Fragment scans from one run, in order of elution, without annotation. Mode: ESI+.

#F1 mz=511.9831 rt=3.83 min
1) MZ=80.053|INT=19
2) MZ=89.058|INT=100
3) MZ=102.067|INT=17
4) MZ=124.082|INT=26
5) MZ=133.085|INT=89
6) MZ=144.075|INT=9
7) MZ=146.097|INT=12
8) MZ=155.098|INT=41
9) MZ=166.090|INT=27
10) MZ=177.112|INT=54
11) MZ=188.105|INT=14
12) MZ=199.126|INT=15
13) MZ=210.111|INT=9
14) MZ=211.961|INT=7
15) MZ=215.129|INT=20
16) MZ=309.182|INT=11
17) MZ=479.286|INT=9
18) MZ=497.298|INT=13

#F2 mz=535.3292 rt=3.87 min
1) MZ=80.053|INT=18
2) MZ=89.059|INT=68
3) MZ=90.062|INT=8
4) MZ=102.067|INT=27
5) MZ=124.081|INT=23
6) MZ=133.085|INT=100
7) MZ=146.094|INT=14
8) MZ=155.098|INT=42
9) MZ=168.102|INT=9
10) MZ=175.100|INT=8
11) MZ=177.112|INT=81
12) MZ=190.118|INT=8
13) MZ=199.126|INT=31
14) MZ=210.114|INT=7
15) MZ=221.137|INT=41
16) MZ=243.152|INT=9
17) MZ=265.169|INT=11
18) MZ=533.260|INT=8

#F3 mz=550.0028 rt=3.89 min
1) MZ=80.055|INT=13
2) MZ=87.042|INT=13
3) MZ=89.059|INT=100
4) MZ=102.067|INT=18
5) MZ=124.080|INT=25
6) MZ=131.071|INT=6
7) MZ=133.085|INT=98
8) MZ=146.094|INT=9
9) MZ=155.099|INT=40
10) MZ=164.105|INT=10
11) MZ=168.106|INT=16
12) MZ=177.113|INT=66
13) MZ=188.102|INT=11
14) MZ=199.126|INT=30
15) MZ=210.116|INT=17
16) MZ=221.136|INT=27
17) MZ=243.151|INT=9
18) MZ=265.165|INT=10

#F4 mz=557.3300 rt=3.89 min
1) MZ=87.045|INT=10
2) MZ=89.059|INT=93
3) MZ=102.067|INT=26
4) MZ=124.083|INT=11
5) MZ=133.085|INT=100
6) MZ=144.078|INT=14
7) MZ=146.095|INT=31
8) MZ=155.101|INT=21
9) MZ=166.091|INT=29
10) MZ=177.111|INT=56
11) MZ=188.105|INT=34
12) MZ=199.122|INT=28
13) MZ=210.119|INT=15
14) MZ=221.137|INT=25
15) MZ=243.146|INT=18
16) MZ=254.130|INT=12
17) MZ=298.168|INT=10
18) MZ=555.308|INT=10

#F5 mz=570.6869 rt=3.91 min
1) MZ=89.058|INT=53
2) MZ=124.080|INT=24
3) MZ=133.085|INT=100
4) MZ=144.078|INT=11
5) MZ=146.094|INT=22
6) MZ=155.068|INT=11
7) MZ=155.097|INT=11
8) MZ=166.091|INT=24
9) MZ=168.108|INT=14
10) MZ=177.111|INT=82
11) MZ=188.102|INT=35
12) MZ=199.121|INT=20
13) MZ=210.116|INT=18
14) MZ=221.140|INT=34
15) MZ=252.165|INT=10
16) MZ=256.163|INT=11
17) MZ=265.166|INT=18
18) MZ=437.236|INT=10

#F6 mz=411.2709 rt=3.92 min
1) MZ=124.074|INT=3
2) MZ=133.086|INT=3
3) MZ=153.090|INT=3
4) MZ=167.084|INT=4
5) MZ=167.133|INT=3
6) MZ=173.087|INT=3
7) MZ=185.159|INT=5
8) MZ=199.131|INT=7
9) MZ=263.970|INT=3
10) MZ=265.122|INT=3
11) MZ=293.247|INT=5
12) MZ=301.083|INT=3
13) MZ=316.802|INT=3
14) MZ=375.231|INT=4
15) MZ=409.181|INT=7
16) MZ=409.256|INT=10
17) MZ=409.730|INT=3
18) MZ=411.271|INT=100

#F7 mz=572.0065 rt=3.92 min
1) MZ=80.057|INT=17
2) MZ=89.058|INT=60
3) MZ=102.067|INT=23
4) MZ=124.078|INT=31
5) MZ=131.068|INT=19
6) MZ=133.085|INT=76
7) MZ=155.101|INT=26
8) MZ=166.090|INT=18
9) MZ=177.113|INT=100
10) MZ=188.102|INT=35
11) MZ=199.125|INT=16
12) MZ=210.120|INT=24
13) MZ=221.138|INT=47
14) MZ=243.153|INT=24
15) MZ=254.143|INT=16
16) MZ=320.185|INT=15
17) MZ=557.000|INT=15
18) MZ=569.319|INT=24

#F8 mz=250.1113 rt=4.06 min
1) MZ=109.101|INT=3
2) MZ=134.046|INT=4
3) MZ=150.003|INT=2
4) MZ=152.058|INT=3
5) MZ=167.023|INT=2
6) MZ=182.049|INT=63
7) MZ=183.053|INT=9
8) MZ=184.046|INT=3
9) MZ=189.163|INT=2
10) MZ=194.048|INT=4
11) MZ=208.087|INT=3
12) MZ=213.168|INT=2
13) MZ=219.874|INT=3
14) MZ=243.126|INT=3
15) MZ=250.113|INT=100

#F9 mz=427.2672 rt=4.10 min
1) MZ=87.035|INT=7
2) MZ=93.069|INT=7
3) MZ=117.087|INT=27
4) MZ=121.074|INT=7
5) MZ=125.095|INT=7
6) MZ=131.026|INT=7
7) MZ=163.114|INT=13
8) MZ=177.114|INT=16
9) MZ=201.125|INT=11
10) MZ=203.069|INT=6
11) MZ=255.050|INT=7
12) MZ=337.237|INT=7
13) MZ=348.342|INT=6
14) MZ=365.158|INT=18
15) MZ=425.180|INT=53
16) MZ=425.222|INT=16
17) MZ=425.258|INT=13
18) MZ=427.267|INT=100

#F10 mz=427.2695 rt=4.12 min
1) MZ=117.089|INT=7
2) MZ=119.084|INT=3
3) MZ=121.076|INT=3
4) MZ=140.072|INT=4
5) MZ=171.133|INT=4
6) MZ=175.132|INT=3
7) MZ=189.107|INT=4
8) MZ=198.133|INT=3
9) MZ=292.782|INT=3
10) MZ=337.187|INT=3
11) MZ=345.166|INT=4
12) MZ=361.193|INT=3
13) MZ=365.137|INT=3
14) MZ=371.220|INT=4
15) MZ=405.184|INT=4
16) MZ=425.184|INT=17
17) MZ=425.239|INT=3
18) MZ=427.267|INT=100

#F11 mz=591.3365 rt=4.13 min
1) MZ=89.058|INT=68
2) MZ=90.062|INT=14
3) MZ=102.067|INT=21
4) MZ=124.080|INT=23
5) MZ=133.087|INT=69
6) MZ=146.096|INT=15
7) MZ=166.088|INT=7
8) MZ=177.112|INT=53
9) MZ=185.787|INT=7
10) MZ=199.124|INT=8
11) MZ=221.135|INT=15
12) MZ=230.099|INT=10
13) MZ=254.147|INT=7
14) MZ=282.170|INT=8
15) MZ=309.191|INT=10
16) MZ=588.360|INT=9
17) MZ=589.360|INT=10
18) MZ=591.332|INT=100

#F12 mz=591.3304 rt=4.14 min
1) MZ=89.060|INT=43
2) MZ=111.074|INT=10
3) MZ=131.071|INT=9
4) MZ=133.085|INT=51
5) MZ=155.100|INT=13
6) MZ=177.113|INT=38
7) MZ=178.113|INT=8
8) MZ=199.128|INT=9
9) MZ=219.120|INT=10
10) MZ=221.136|INT=18
11) MZ=222.141|INT=7
12) MZ=299.137|INT=16
13) MZ=300.148|INT=7
14) MZ=330.995|INT=7
15) MZ=394.222|INT=7
16) MZ=466.234|INT=40
17) MZ=467.234|INT=22
18) MZ=591.332|INT=100

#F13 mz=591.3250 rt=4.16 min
1) MZ=89.058|INT=13
2) MZ=117.089|INT=8
3) MZ=133.085|INT=54
4) MZ=146.094|INT=9
5) MZ=155.098|INT=9
6) MZ=177.119|INT=10
7) MZ=178.095|INT=8
8) MZ=187.098|INT=8
9) MZ=199.132|INT=13
10) MZ=299.140|INT=69
11) MZ=301.149|INT=9
12) MZ=304.143|INT=7
13) MZ=406.207|INT=20
14) MZ=466.234|INT=73
15) MZ=466.274|INT=10
16) MZ=467.235|INT=11
17) MZ=533.868|INT=7
18) MZ=591.325|INT=100

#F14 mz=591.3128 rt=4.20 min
1) MZ=177.114|INT=7
2) MZ=211.122|INT=7
3) MZ=271.135|INT=4
4) MZ=299.141|INT=32
5) MZ=300.145|INT=10
6) MZ=301.166|INT=5
7) MZ=314.170|INT=5
8) MZ=334.193|INT=4
9) MZ=359.188|INT=6
10) MZ=405.205|INT=5
11) MZ=406.224|INT=7
12) MZ=407.216|INT=5
13) MZ=445.278|INT=5
14) MZ=466.236|INT=59
15) MZ=467.235|INT=26
16) MZ=540.538|INT=4
17) MZ=589.317|INT=7
18) MZ=591.319|INT=100

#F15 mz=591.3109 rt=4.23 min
1) MZ=127.096|INT=6
2) MZ=147.069|INT=7
3) MZ=212.131|INT=7
4) MZ=274.111|INT=6
5) MZ=277.828|INT=7
6) MZ=281.124|INT=12
7) MZ=299.140|INT=58
8) MZ=300.140|INT=11
9) MZ=301.157|INT=13
10) MZ=310.191|INT=8
11) MZ=327.163|INT=8
12) MZ=391.203|INT=7
13) MZ=397.283|INT=7
14) MZ=406.209|INT=11
15) MZ=466.233|INT=100
16) MZ=467.236|INT=25
17) MZ=467.308|INT=6
18) MZ=589.307|INT=9

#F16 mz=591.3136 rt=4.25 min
1) MZ=80.054|INT=6
2) MZ=120.079|INT=6
3) MZ=144.086|INT=5
4) MZ=170.955|INT=6
5) MZ=171.094|INT=6
6) MZ=227.159|INT=6
7) MZ=271.144|INT=5
8) MZ=299.137|INT=53
9) MZ=300.142|INT=29
10) MZ=333.181|INT=8
11) MZ=346.197|INT=6
12) MZ=379.178|INT=6
13) MZ=405.218|INT=6
14) MZ=406.208|INT=7
15) MZ=466.235|INT=100
16) MZ=467.238|INT=44
17) MZ=473.295|INT=6
18) MZ=563.792|INT=7

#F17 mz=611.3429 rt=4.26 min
1) MZ=150.090|INT=27
2) MZ=168.101|INT=83
3) MZ=169.104|INT=12
4) MZ=177.112|INT=12
5) MZ=197.149|INT=10
6) MZ=275.175|INT=36
7) MZ=277.160|INT=13
8) MZ=289.100|INT=9
9) MZ=293.184|INT=100
10) MZ=294.190|INT=29
11) MZ=299.101|INT=9
12) MZ=348.193|INT=13
13) MZ=406.203|INT=12
14) MZ=452.964|INT=9
15) MZ=465.220|INT=17
16) MZ=590.303|INT=27
17) MZ=593.347|INT=10
18) MZ=611.349|INT=98

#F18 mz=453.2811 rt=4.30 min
1) MZ=155.068|INT=4
2) MZ=173.114|INT=4
3) MZ=185.137|INT=4
4) MZ=188.095|INT=4
5) MZ=213.120|INT=6
6) MZ=245.137|INT=7
7) MZ=245.183|INT=4
8) MZ=337.159|INT=4
9) MZ=345.839|INT=4
10) MZ=371.258|INT=5
11) MZ=393.262|INT=5
12) MZ=414.303|INT=7
13) MZ=420.298|INT=4
14) MZ=437.286|INT=4
15) MZ=442.763|INT=4
16) MZ=451.224|INT=6
17) MZ=451.276|INT=8
18) MZ=453.282|INT=100

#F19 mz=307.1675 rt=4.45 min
1) MZ=105.074|INT=4
2) MZ=113.089|INT=4
3) MZ=125.962|INT=4
4) MZ=129.037|INT=4
5) MZ=129.102|INT=3
6) MZ=133.085|INT=4
7) MZ=135.118|INT=3
8) MZ=151.103|INT=4
9) MZ=189.073|INT=3
10) MZ=191.029|INT=6
11) MZ=200.176|INT=5
12) MZ=214.220|INT=9
13) MZ=219.082|INT=3
14) MZ=260.117|INT=3
15) MZ=275.030|INT=3
16) MZ=291.192|INT=4
17) MZ=305.161|INT=14
18) MZ=307.168|INT=100

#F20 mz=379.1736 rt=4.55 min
1) MZ=85.028|INT=7
2) MZ=135.093|INT=9
3) MZ=145.103|INT=9
4) MZ=149.132|INT=7
5) MZ=165.069|INT=8
6) MZ=171.082|INT=7
7) MZ=177.120|INT=7
8) MZ=209.143|INT=8
9) MZ=237.005|INT=9
10) MZ=240.233|INT=8
11) MZ=300.182|INT=9
12) MZ=302.169|INT=8
13) MZ=319.144|INT=15
14) MZ=319.185|INT=9
15) MZ=321.166|INT=8
16) MZ=351.059|INT=10
17) MZ=361.127|INT=8
18) MZ=379.177|INT=100

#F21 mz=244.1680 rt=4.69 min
1) MZ=86.107|INT=7
2) MZ=143.070|INT=8
3) MZ=159.067|INT=27
4) MZ=165.165|INT=8
5) MZ=184.072|INT=10
6) MZ=185.032|INT=9
7) MZ=190.099|INT=6
8) MZ=197.163|INT=9
9) MZ=209.151|INT=7
10) MZ=216.021|INT=6
11) MZ=226.210|INT=9
12) MZ=241.138|INT=9
13) MZ=244.170|INT=100

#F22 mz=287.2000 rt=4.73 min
1) MZ=79.058|INT=6
2) MZ=83.050|INT=5
3) MZ=85.064|INT=5
4) MZ=97.067|INT=21
5) MZ=98.065|INT=6
6) MZ=109.052|INT=5
7) MZ=111.114|INT=5
8) MZ=123.081|INT=9
9) MZ=131.000|INT=5
10) MZ=143.070|INT=5
11) MZ=161.007|INT=5
12) MZ=161.094|INT=4
13) MZ=203.036|INT=6
14) MZ=211.107|INT=7
15) MZ=211.151|INT=15
16) MZ=240.111|INT=6
17) MZ=251.182|INT=5
18) MZ=287.202|INT=100

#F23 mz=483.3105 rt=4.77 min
1) MZ=142.031|INT=14
2) MZ=161.094|INT=14
3) MZ=174.008|INT=12
4) MZ=180.999|INT=10
5) MZ=187.147|INT=8
6) MZ=191.173|INT=10
7) MZ=199.145|INT=8
8) MZ=209.130|INT=10
9) MZ=224.145|INT=9
10) MZ=267.159|INT=9
11) MZ=295.056|INT=72
12) MZ=296.061|INT=18
13) MZ=319.190|INT=100
14) MZ=331.675|INT=9
15) MZ=421.318|INT=10
16) MZ=481.206|INT=47
17) MZ=481.273|INT=25
18) MZ=483.307|INT=38

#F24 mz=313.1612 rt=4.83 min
1) MZ=95.084|INT=10
2) MZ=99.069|INT=7
3) MZ=105.071|INT=8
4) MZ=109.102|INT=7
5) MZ=114.057|INT=10
6) MZ=121.064|INT=8
7) MZ=173.012|INT=8
8) MZ=195.010|INT=7
9) MZ=197.147|INT=8
10) MZ=213.112|INT=11
11) MZ=217.100|INT=9
12) MZ=240.156|INT=10
13) MZ=255.163|INT=7
14) MZ=272.218|INT=7
15) MZ=273.128|INT=12
16) MZ=281.156|INT=8
17) MZ=293.212|INT=7
18) MZ=313.161|INT=100

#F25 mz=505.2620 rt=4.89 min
1) MZ=95.048|INT=10
2) MZ=133.106|INT=5
3) MZ=135.080|INT=7
4) MZ=197.132|INT=8
5) MZ=275.113|INT=6
6) MZ=287.145|INT=6
7) MZ=315.143|INT=61
8) MZ=316.144|INT=20
9) MZ=333.153|INT=48
10) MZ=334.156|INT=12
11) MZ=357.192|INT=11
12) MZ=375.198|INT=27
13) MZ=395.245|INT=8
14) MZ=451.233|INT=19
15) MZ=469.239|INT=21
16) MZ=487.246|INT=6
17) MZ=503.365|INT=7
18) MZ=505.260|INT=100

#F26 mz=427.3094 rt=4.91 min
1) MZ=133.086|INT=2
2) MZ=171.138|INT=100
3) MZ=172.142|INT=10
4) MZ=409.281|INT=20
5) MZ=410.281|INT=5
6) MZ=427.307|INT=3

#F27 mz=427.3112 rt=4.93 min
1) MZ=133.086|INT=2
2) MZ=171.138|INT=100
3) MZ=172.141|INT=11
4) MZ=173.141|INT=2
5) MZ=409.281|INT=13
6) MZ=410.277|INT=4
7) MZ=427.307|INT=3

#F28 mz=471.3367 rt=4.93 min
1) MZ=89.059|INT=3
2) MZ=133.086|INT=5
3) MZ=171.137|INT=100
4) MZ=172.141|INT=12
5) MZ=453.306|INT=18
6) MZ=454.308|INT=6
7) MZ=471.334|INT=4

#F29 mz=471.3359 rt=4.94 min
1) MZ=89.058|INT=2
2) MZ=133.085|INT=3
3) MZ=171.138|INT=100
4) MZ=172.141|INT=12
5) MZ=177.114|INT=2
6) MZ=453.306|INT=21
7) MZ=454.308|INT=5
8) MZ=471.335|INT=3

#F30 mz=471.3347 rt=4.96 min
1) MZ=133.085|INT=4
2) MZ=171.137|INT=100
3) MZ=172.141|INT=10
4) MZ=453.304|INT=18
5) MZ=454.312|INT=2
6) MZ=471.335|INT=4

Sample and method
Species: Homo sapiens
Instrument: maXis impact HD
Study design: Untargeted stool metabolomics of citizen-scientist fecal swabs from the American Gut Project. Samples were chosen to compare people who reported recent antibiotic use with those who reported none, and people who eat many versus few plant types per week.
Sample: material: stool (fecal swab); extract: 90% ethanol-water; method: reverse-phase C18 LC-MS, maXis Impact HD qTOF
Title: American Gut Phase 1 - Metabolomics
Keywords: human, stool, fecal, metabolome
